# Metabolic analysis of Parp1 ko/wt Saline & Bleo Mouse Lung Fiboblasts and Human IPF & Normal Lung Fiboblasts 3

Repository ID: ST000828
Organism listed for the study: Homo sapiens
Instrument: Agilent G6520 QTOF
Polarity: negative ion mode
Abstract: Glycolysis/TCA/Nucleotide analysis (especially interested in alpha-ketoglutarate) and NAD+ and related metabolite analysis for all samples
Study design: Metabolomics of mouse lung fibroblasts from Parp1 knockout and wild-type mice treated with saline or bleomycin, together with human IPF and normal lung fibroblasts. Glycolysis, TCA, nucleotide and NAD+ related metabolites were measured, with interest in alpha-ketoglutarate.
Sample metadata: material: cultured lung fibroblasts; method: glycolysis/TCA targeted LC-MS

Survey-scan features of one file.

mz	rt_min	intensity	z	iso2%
748.523	8.92	6.6e2	-	-
228.044	8.92	5.9e2	-	-
138.019	8.92	5.8e2	-	-
305.033	8.94	1.1e3	-	-
339.033	8.94	8.2e2	-	-
427.257	8.96	9.1e2	-	-
156.989	8.96	6.9e2	-	-
238.024	8.97	1.1e3	-	-
341.006	8.97	9.4e2	-	-
345.088	8.97	8.1e2	-	-
325.022	8.97	7.7e2	-	-
271.085	8.97	7.3e2	-	-
163.039	8.99	1.7e3	-	-
253.999	8.99	1.4e3	-	-
174.992	8.99	1.0e3	-	-
174.087	8.99	7.1e2	-	-
802.559	8.99	6.2e2	-	-
353.231	8.99	6.0e2	-	-
268.076	9.01	1.7e3	-	-
325.019	9.01	8.1e2	-	-
274.055	9.01	7.9e2	-	-
235.108	9.02	1.1e3	-	-
279.229	9.02	7.2e2	-	-
399.098	9.02	6.2e2	-	-
348.147	9.04	1.0e3	-	-
208.070	9.04	8.4e2	-	-
279.233	9.04	7.4e2	-	-
311.165	9.04	6.6e2	-	-
192.958	9.04	6.1e2	-	-
262.067	9.06	9.7e2	-	-
157.084	9.06	8.6e2	-	-
255.997	9.06	6.9e2	-	-
345.009	9.06	5.8e2	-	-
131.076	9.07	1.0e3	-	-
884.003	9.07	7.8e2	-	-
286.102	9.07	6.7e2	-	-
994.026	9.07	6.2e2	-	-
417.073	9.07	5.8e2	-	-
223.019	9.09	1.0e3	-	-
305.027	9.09	1.0e3	-	-
1008.000	9.09	9.9e2	-	-
968.998	9.09	9.0e2	-	-
202.047	9.09	7.2e2	-	-
201.122	9.09	7.2e2	-	-
305.248	9.09	7.0e2	-	-
387.017	9.09	7.0e2	-	-
380.998	9.09	6.6e2	-	-
593.974	9.09	6.3e2	-	-
183.960	9.11	1.0e3	-	-
347.006	9.11	8.7e2	-	-
150.934	9.11	6.0e2	-	-
131.081	9.12	8.8e2	-	-
284.265	9.14	1.6e3	-	-
215.034	9.14	9.5e2	-	-
274.051	9.14	7.7e2	-	-
343.033	9.14	6.1e2	-	-
796.018	9.16	7.3e2	-	-
117.055	9.17	1.2e3	-	-
182.071	9.17	8.7e2	-	-
115.038	9.17	7.3e2	-	-
1005.017	9.17	6.4e2	-	-
98.061	9.19	7.8e2	-	-
392.090	9.21	9.8e2	-	-
352.117	9.22	6.3e2	-	-
574.960	9.26	7.7e2	-	-
305.021	9.27	1.2e3	-	-
357.932	9.27	6.7e2	-	-
269.241	9.27	5.8e2	-	-
809.005	9.29	8.1e2	-	-
287.978	9.29	7.6e2	-	-
449.946	9.29	5.9e2	-	-
250.022	9.31	1.4e3	-	-
158.081	9.31	1.3e3	-	-
208.072	9.32	7.9e2	-	-
709.939	9.32	6.6e2	-	-
897.034	9.32	6.2e2	-	-
523.029	9.34	1.1e3	-	-
1008.014	9.34	8.2e2	-	-
543.011	9.36	8.5e2	-	-
269.248	9.36	6.9e2	-	-
206.010	9.36	6.5e2	-	-
411.990	9.36	6.4e2	-	-
135.036	9.36	6.1e2	-	-
809.014	9.37	1.2e3	-	-
142.021	9.37	7.0e2	-	-
560.979	9.37	6.0e2	-	-
272.006	9.41	9.7e2	-	-
538.005	9.41	7.8e2	-	-
115.041	9.41	6.5e2	-	-
898.066	9.42	9.5e2	-	-
1037.062	9.42	8.5e2	-	-
502.049	9.42	6.2e2	-	-
187.105	9.44	9.0e2	-	-
122.031	9.44	8.0e2	-	-
1043.054	9.44	6.5e2	-	-
269.246	9.44	6.1e2	-	-
662.018	9.46	1.5e3	-	-
999.105	9.46	1.4e3	-	-
1008.000	9.46	8.5e2	-	-
914.045	9.46	8.1e2	-	-
